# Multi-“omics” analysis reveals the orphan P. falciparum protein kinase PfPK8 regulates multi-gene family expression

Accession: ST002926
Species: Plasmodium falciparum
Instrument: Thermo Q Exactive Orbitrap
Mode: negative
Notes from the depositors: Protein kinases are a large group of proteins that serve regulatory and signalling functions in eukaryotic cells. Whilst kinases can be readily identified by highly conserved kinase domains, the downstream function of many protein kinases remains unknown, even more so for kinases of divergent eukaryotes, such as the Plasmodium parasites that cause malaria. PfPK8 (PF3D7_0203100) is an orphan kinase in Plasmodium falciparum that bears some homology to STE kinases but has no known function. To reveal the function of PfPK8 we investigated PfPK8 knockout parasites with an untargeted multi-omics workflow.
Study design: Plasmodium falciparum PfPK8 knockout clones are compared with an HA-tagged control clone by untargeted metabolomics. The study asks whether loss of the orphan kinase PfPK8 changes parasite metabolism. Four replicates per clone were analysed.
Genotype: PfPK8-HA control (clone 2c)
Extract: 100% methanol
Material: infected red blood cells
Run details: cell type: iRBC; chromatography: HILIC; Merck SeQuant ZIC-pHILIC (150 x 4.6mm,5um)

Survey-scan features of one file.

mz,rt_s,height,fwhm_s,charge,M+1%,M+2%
241.072,466,1.3e5,13,-,-,-
666.481,466,1.3e5,4,-,-,-
529.323,466,1.3e5,7,-,-,-
239.140,466,1.2e5,25,-,-,-
342.140,466,1.0e5,7,-,-,-
255.087,466,7.7e4,11,-,-,-
450.260,466,7.0e4,11,-,-,-
142.051,466,5.3e4,13,-,-,-
297.134,466,5.1e4,8,-,-,-
468.246,467,4.7e5,5,-,-,-
190.054,467,4.7e5,4,-,-,-
571.289,467,4.5e5,6,1,34,-
270.182,467,4.4e5,5,-,-,-
159.103,467,4.1e5,6,-,-,-
476.278,467,4.1e5,5,1,43,-
469.247,467,4.0e5,5,2,57,-
243.160,467,4.0e5,7,-,-,-
152.072,467,3.9e5,5,-,-,-
187.061,467,3.9e5,6,-,-,-
411.274,467,3.7e5,4,2,57,-
180.016,467,3.6e5,4,-,-,-
285.207,467,3.5e5,5,-,-,-
126.056,467,3.5e5,6,-,-,-
228.124,467,3.5e5,6,-,-,-
199.061,467,3.4e5,5,-,-,-
173.118,467,3.3e5,9,-,-,-
113.024,467,3.2e5,5,-,-,-
155.035,467,3.2e5,5,-,-,-
221.093,467,3.2e5,4,-,-,-
257.176,467,3.2e5,7,-,-,-
142.100,467,3.1e5,4,-,-,-
1031.554,467,3.1e5,5,1,73,-
413.240,467,3.0e5,6,-,-,-
169.051,467,2.9e5,5,-,-,-
128.084,467,2.9e5,3,-,-,-
131.071,467,2.7e5,7,-,-,-
482.330,467,2.7e5,3,-,-,-
145.087,467,2.7e5,8,-,-,-
113.061,467,2.6e5,6,-,-,-
431.252,467,2.6e5,4,-,-,-
482.831,467,2.6e5,5,-,-,-
468.308,467,2.6e5,5,-,-,-
709.488,467,2.5e5,5,-,-,-
135.092,467,2.4e5,3,-,-,-
229.108,467,2.4e5,6,-,-,-
341.208,467,2.3e5,4,-,-,-
448.307,467,2.3e5,6,-,-,-
97.066,467,2.2e5,5,-,-,-
141.056,467,2.2e5,4,-,-,-
965.666,467,2.1e5,7,1,63,-
271.191,467,2.1e5,5,-,-,-
542.346,467,2.1e5,6,-,-,-
903.664,467,2.0e5,5,-,-,-
355.224,467,1.9e5,7,-,-,-
465.310,467,1.9e5,5,-,-,-
158.082,467,1.9e5,5,-,-,-
217.108,467,1.8e5,7,-,-,-
185.130,467,1.8e5,5,-,-,-
243.087,467,1.8e5,4,-,-,-
125.061,467,1.8e5,4,-,-,-
246.134,467,1.8e5,3,-,-,-
147.066,467,1.7e5,4,-,-,-
213.114,467,1.6e5,10,-,-,-
155.071,467,1.5e5,19,-,-,-
151.040,467,1.4e5,8,-,-,-
408.225,467,1.4e5,4,-,-,-
245.151,467,1.4e5,5,-,-,-
394.209,467,1.4e5,4,-,-,-
203.093,467,1.4e5,5,-,-,-
666.415,467,1.3e5,6,-,-,-
231.124,467,1.0e5,5,-,-,-
183.066,467,8.4e4,5,-,-,-
241.145,467,7.4e4,4,-,-,-
164.072,467,7.4e4,16,-,-,-
289.129,467,7.0e4,10,-,-,-
156.067,467,6.7e4,7,-,-,-
436.283,467,6.6e4,7,-,-,-
755.496,467,6.5e4,5,-,-,-
135.045,467,5.4e4,5,-,-,-
99.045,468,4.2e5,5,-,-,-
454.231,468,4.2e5,6,1,42,28
296.082,468,4.0e5,5,-,-,-
344.036,468,4.0e5,6,2,36,-
186.114,468,3.7e5,6,-,-,-
391.209,468,3.6e5,4,-,-,-
170.082,468,3.6e5,5,-,-,-
586.329,468,3.5e5,4,1,52,-
115.040,468,3.2e5,6,-,-,-
224.166,468,3.1e5,5,-,-,-
525.236,468,3.1e5,5,-,-,-
407.280,468,3.1e5,5,-,-,-
251.104,468,3.0e5,5,-,-,-
440.251,468,2.9e5,6,-,-,-
137.036,468,2.8e5,5,-,-,-
231.135,468,2.5e5,5,-,-,-
482.255,468,2.4e5,5,-,-,-
693.492,468,2.3e5,6,-,-,-
133.087,468,2.1e5,5,-,-,-
208.061,468,2.1e5,4,-,-,-
595.419,468,2.0e5,5,-,-,-
